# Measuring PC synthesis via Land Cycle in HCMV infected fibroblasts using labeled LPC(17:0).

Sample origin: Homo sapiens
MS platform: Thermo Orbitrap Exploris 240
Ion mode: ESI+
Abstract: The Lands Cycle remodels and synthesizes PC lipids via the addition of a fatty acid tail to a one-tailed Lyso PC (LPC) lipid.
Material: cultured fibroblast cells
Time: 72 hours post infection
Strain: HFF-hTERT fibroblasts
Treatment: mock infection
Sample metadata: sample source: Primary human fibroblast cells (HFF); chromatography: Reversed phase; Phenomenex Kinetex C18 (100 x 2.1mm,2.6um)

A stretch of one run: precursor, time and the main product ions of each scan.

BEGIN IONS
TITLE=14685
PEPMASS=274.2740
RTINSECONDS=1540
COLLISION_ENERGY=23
56.0664 8
117.4476 7
274.2740 100
END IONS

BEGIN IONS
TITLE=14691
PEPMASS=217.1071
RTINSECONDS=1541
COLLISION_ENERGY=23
65.9268 15
155.0704 28
217.1068 100
END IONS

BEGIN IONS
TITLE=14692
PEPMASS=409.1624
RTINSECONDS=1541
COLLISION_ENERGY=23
50.8022 13
52.5506 13
59.1893 14
66.7636 12
72.3661 14
72.7012 13
79.9957 16
80.3656 15
93.4122 14
103.5268 14
104.6061 14
118.5345 15
165.7690 17
202.0889 23
224.3230 17
409.1629 100
END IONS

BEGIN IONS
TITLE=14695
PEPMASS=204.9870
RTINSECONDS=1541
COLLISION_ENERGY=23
88.9781 21
103.9326 10
158.0093 11
204.9871 100
END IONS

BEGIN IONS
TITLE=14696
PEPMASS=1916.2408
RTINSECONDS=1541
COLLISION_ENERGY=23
154.5784 100
168.2933 77
237.3751 85
243.0310 81
356.1686 84
553.7140 93
587.0458 95
642.3339 78
1089.9823 97
1656.8169 95
END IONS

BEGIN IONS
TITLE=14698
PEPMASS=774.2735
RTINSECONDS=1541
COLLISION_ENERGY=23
87.4970 85
87.7834 93
97.6698 81
102.0725 85
116.3592 97
121.1916 91
123.6401 99
138.3750 78
143.5564 87
160.4738 99
194.6582 100
441.8963 86
621.1477 87
END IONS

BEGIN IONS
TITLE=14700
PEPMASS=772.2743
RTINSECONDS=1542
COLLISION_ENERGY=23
80.9479 67
111.1132 61
202.0890 100
438.7865 74
505.3945 70
702.1792 67
END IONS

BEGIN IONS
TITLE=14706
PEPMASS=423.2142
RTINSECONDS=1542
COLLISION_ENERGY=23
66.0561 8
87.9348 8
150.1251 8
160.1125 8
166.9723 7
193.8834 8
413.9846 8
423.2144 100
END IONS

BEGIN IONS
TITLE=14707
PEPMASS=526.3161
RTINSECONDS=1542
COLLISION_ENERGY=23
88.9782 100
163.0742 70
263.1628 65
300.0293 77
410.0722 70
END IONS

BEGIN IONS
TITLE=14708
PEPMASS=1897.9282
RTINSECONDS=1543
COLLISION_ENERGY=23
170.1058 91
184.7758 76
199.1010 87
254.5501 93
263.9975 82
344.1570 85
423.6475 92
1165.9015 100
END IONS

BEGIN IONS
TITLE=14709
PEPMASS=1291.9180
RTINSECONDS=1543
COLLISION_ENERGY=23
171.9590 54
201.1319 44
202.0887 100
213.0319 43
408.2753 50
587.3210 52
827.7798 56
END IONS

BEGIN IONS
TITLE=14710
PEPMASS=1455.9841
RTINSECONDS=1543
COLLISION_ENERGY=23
202.0888 100
233.2760 63
320.0233 46
641.1150 46
END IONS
